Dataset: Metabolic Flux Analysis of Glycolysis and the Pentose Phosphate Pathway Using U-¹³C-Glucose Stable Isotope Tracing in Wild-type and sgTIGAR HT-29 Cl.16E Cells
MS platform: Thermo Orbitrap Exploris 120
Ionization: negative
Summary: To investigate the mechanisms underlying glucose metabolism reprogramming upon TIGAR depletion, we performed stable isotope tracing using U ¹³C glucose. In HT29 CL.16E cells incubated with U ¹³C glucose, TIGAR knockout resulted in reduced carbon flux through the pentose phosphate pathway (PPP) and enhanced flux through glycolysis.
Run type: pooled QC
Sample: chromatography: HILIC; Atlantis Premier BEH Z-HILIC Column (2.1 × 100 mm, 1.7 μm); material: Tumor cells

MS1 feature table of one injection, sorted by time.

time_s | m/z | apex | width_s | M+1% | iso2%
302 | 915.929 | 3.9e4 | 18 | 33 | -
302 | 685.901 | 2.9e4 | 15 | - | -
302 | 647.938 | 9.5e4 | 16 | - | -
302 | 751.923 | 6.3e4 | 15 | - | -
302 | 691.915 | 5.7e4 | 17 | - | -
302 | 426.961 | 3.8e4 | 19 | - | -
302 | 732.980 | 3.5e4 | 19 | 33 | -
302 | 650.977 | 3.1e4 | 19 | - | -
303 | 833.926 | 4.8e4 | 16 | - | -
303 | 405.163 | 4.0e4 | 3 | - | -
303 | 814.982 | 3.3e4 | 18 | - | -
303 | 659.971 | 3.3e4 | 17 | - | -
303 | 669.929 | 8.0e4 | 17 | - | -
303 | 717.005 | 5.5e4 | 18 | - | -
303 | 468.946 | 3.7e4 | 18 | - | -
303 | 636.010 | 3.1e4 | 16 | - | -
303 | 881.010 | 2.9e4 | 18 | - | -
304 | 447.035 | 7.1e4 | 19 | - | -
304 | 552.999 | 3.6e4 | 19 | - | -
305 | 812.030 | 9.6e4 | 3 | - | -
305 | 894.031 | 6.4e4 | 3 | - | -
305 | 666.997 | 3.0e4 | 3 | - | -
305 | 624.064 | 1.7e5 | 5 | 17 | -
305 | 502.990 | 1.5e5 | 5 | - | -
305 | 706.067 | 1.0e5 | 5 | - | -
305 | 584.993 | 9.2e4 | 5 | 16 | -
305 | 673.231 | 7.7e4 | 4 | 26 | -
305 | 828.004 | 5.7e4 | 3 | - | -
305 | 518.964 | 5.1e4 | 5 | - | -
305 | 824.964 | 3.9e4 | 5 | - | -
305 | 690.958 | 3.6e4 | 6 | - | -
305 | 722.041 | 3.6e4 | 5 | - | -
305 | 788.070 | 3.4e4 | 3 | - | -
305 | 648.025 | 3.1e4 | 5 | - | -
305 | 600.967 | 3.0e4 | 5 | - | -
306 | 460.059 | 2.0e5 | 5 | 14 | -
306 | 442.017 | 1.6e5 | 31 | 13 | -
306 | 420.987 | 1.5e5 | 5 | 11 | -
306 | 861.101 | 1.2e5 | 4 | 25 | -
306 | 885.061 | 9.5e4 | 4 | 25 | -
306 | 967.065 | 9.5e4 | 4 | 26 | -
306 | 802.981 | 7.9e4 | 5 | - | -
306 | 482.040 | 7.5e4 | 5 | 12 | -
306 | 462.092 | 7.1e4 | 3 | - | -
306 | 700.071 | 5.8e4 | 4 | 22 | -
306 | 983.040 | 4.9e4 | 4 | 36 | -
306 | 803.057 | 4.0e4 | 4 | - | -
306 | 782.072 | 3.5e4 | 4 | - | -
306 | 427.126 | 3.4e4 | 2 | - | -
306 | 740.028 | 3.2e4 | 2 | - | -
306 | 907.041 | 3.1e4 | 4 | - | -
306 | 1007.164 | 2.6e5 | 2 | 27 | -
306 | 666.142 | 2.2e5 | 2 | - | -
306 | 779.098 | 2.2e5 | 4 | 21 | 8
306 | 934.133 | 2.1e5 | 2 | 26 | -
306 | 555.073 | 2.1e5 | 3 | 13 | -
306 | 704.098 | 2.0e5 | 2 | - | -
306 | 467.060 | 1.9e5 | 2 | - | -
306 | 941.135 | 1.8e5 | 2 | - | -
306 | 881.197 | 1.7e5 | 2 | - | -
306 | 637.075 | 1.6e5 | 4 | 15 | -
306 | 773.101 | 1.4e5 | 2 | 16 | -
306 | 536.064 | 1.4e5 | 2 | 16 | -
306 | 786.100 | 1.4e5 | 2 | 24 | -
306 | 631.066 | 1.2e5 | 2 | 21 | -
306 | 792.108 | 1.0e5 | 2 | 20 | -
306 | 713.069 | 1.0e5 | 4 | 20 | -
306 | 780.998 | 1.0e5 | 4 | 27 | 14
306 | 458.226 | 1.0e5 | 3 | 27 | -
306 | 868.104 | 1.0e5 | 2 | - | -
306 | 1023.138 | 8.9e4 | 2 | - | -
306 | 795.072 | 8.7e4 | 4 | 23 | -
306 | 746.085 | 8.7e4 | 2 | - | -
306 | 571.046 | 8.4e4 | 2 | - | -
306 | 549.064 | 8.3e4 | 2 | - | -
306 | 950.106 | 8.3e4 | 2 | 29 | -
306 | 1018.033 | 8.1e4 | 3 | 37 | -
306 | 759.017 | 7.8e4 | 4 | 31 | -
306 | 1010.137 | 7.7e4 | 2 | - | -
306 | 710.105 | 7.6e4 | 2 | - | -
306 | 996.053 | 7.1e4 | 3 | 41 | -
306 | 603.974 | 7.1e4 | 30 | 32 | 20
306 | 974.070 | 6.3e4 | 2 | - | -
306 | 658.025 | 6.2e4 | 4 | - | -
306 | 1040.016 | 6.2e4 | 4 | 39 | -
306 | 576.022 | 6.1e4 | 4 | - | -
306 | 983.119 | 5.9e4 | 2 | - | -
306 | 874.109 | 5.4e4 | 2 | - | -
306 | 678.975 | 5.4e4 | 4 | - | -
306 | 438.166 | 5.0e4 | 3 | - | -
306 | 958.094 | 4.8e4 | 2 | 53 | -
306 | 719.077 | 4.8e4 | 4 | - | -
306 | 947.138 | 4.6e4 | 2 | - | -
306 | 718.217 | 4.2e4 | 2 | - | -
306 | 673.053 | 4.2e4 | 4 | - | -
306 | 653.048 | 4.0e4 | 2 | - | -
306 | 664.055 | 3.9e4 | 2 | - | -
306 | 405.035 | 3.8e4 | 2 | - | -
306 | 937.107 | 3.4e4 | 2 | - | -
306 | 910.091 | 3.4e4 | 2 | - | -
